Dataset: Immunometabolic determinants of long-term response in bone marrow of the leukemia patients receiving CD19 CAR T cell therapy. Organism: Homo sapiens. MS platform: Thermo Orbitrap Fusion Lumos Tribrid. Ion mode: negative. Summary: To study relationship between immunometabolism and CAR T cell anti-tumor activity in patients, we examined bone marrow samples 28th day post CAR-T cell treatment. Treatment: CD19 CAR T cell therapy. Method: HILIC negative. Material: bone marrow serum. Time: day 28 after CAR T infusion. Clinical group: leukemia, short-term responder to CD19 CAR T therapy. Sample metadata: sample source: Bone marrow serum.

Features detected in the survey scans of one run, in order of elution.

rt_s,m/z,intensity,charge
176,267.0721,1.1e5,-
178,197.0680,9.0e5,1
178,227.9732,2.2e5,-
178,352.2131,2.2e5,-
179,245.1395,8.6e4,-
182,292.1918,1.1e5,-
182,306.0443,8.8e4,-
184,287.9841,7.0e4,-
184,147.0452,6.8e4,-
185,155.0714,1.2e5,-
187,140.0465,7.7e4,-
188,165.0557,9.2e5,1
188,407.1691,8.9e4,-
188,149.9447,8.0e4,-
188,103.9567,7.8e4,-
188,294.0830,7.2e4,-
192,101.0264,8.6e4,-
193,415.1151,1.0e5,-
193,101.0273,7.0e4,-
195,269.9837,1.9e5,-
196,145.0506,1.4e5,-
197,201.9575,5.4e5,-
197,160.9374,1.4e5,-
197,287.9755,1.2e5,-
199,102.0278,1.5e5,-
199,166.9937,7.4e4,-
199,301.0864,8.5e4,-
200,158.9434,1.3e5,-
200,279.0722,1.2e5,-
202,138.0560,1.0e5,-
203,172.0979,8.3e4,-
203,112.0404,7.3e4,-
204,267.1086,2.5e5,-
204,293.0536,1.7e5,-
204,288.0024,1.7e5,-
204,268.0047,1.6e5,-
204,422.0742,1.2e6,1
204,147.9465,1.5e5,-
204,790.5613,6.7e4,-
206,258.0813,1.6e5,-
207,173.0244,1.6e5,-
207,87.0451,5.6e5,-
207,111.0088,2.5e5,-
207,158.9451,2.0e5,-
207,121.9917,1.4e5,-
207,281.0893,1.4e5,-
207,317.0992,9.5e4,-
208,320.0737,1.0e5,-
208,142.9986,3.5e5,-
208,185.0222,9.2e4,-
208,762.5092,8.5e4,-
208,314.1113,6.9e4,-
209,173.0091,3.7e5,-
209,228.9934,3.6e5,-
209,305.0127,2.8e5,-
209,258.9918,1.5e5,-
209,362.1073,1.4e5,-
209,288.0185,7.6e4,-
210,226.9964,1.1e6,-
210,359.9792,6.6e4,-
210,254.0154,6.5e5,-
210,99.0088,5.5e5,-
211,206.1550,1.0e5,-
211,236.0049,9.8e4,-
211,83.0138,8.4e4,-
211,295.0307,7.4e4,-
211,227.9997,7.0e4,-
212,145.0142,8.6e4,-
213,738.5097,7.4e4,-
214,378.0478,1.9e5,1
215,186.0105,3.9e5,-
215,341.1105,1.4e5,-
215,605.4073,1.0e5,-
216,225.1133,9.6e4,-
217,178.2966,8.7e4,-
218,233.0432,1.1e5,-
218,160.9115,9.7e4,-
219,161.9356,8.0e4,-
219,160.9356,6.0e5,-
219,246.0750,2.4e5,-
219,263.9399,1.8e5,-
220,93.0346,7.6e5,1
220,143.0350,2.2e5,-
220,107.0502,2.0e5,-
221,124.0403,1.7e5,-
221,137.0356,1.3e5,-
221,329.0880,1.2e5,-
221,168.0336,1.2e5,-
221,245.0128,2.0e5,-
221,287.9754,7.9e4,-
221,142.9441,7.0e4,-
222,134.0472,1.0e5,-
223,238.9129,6.5e4,-
224,121.0777,1.1e5,-
225,263.9498,1.4e5,-
225,167.0350,9.8e4,-
225,132.8678,7.2e4,-
226,258.0441,2.1e5,-
226,123.0873,2.0e5,-
226,189.1133,1.6e5,-
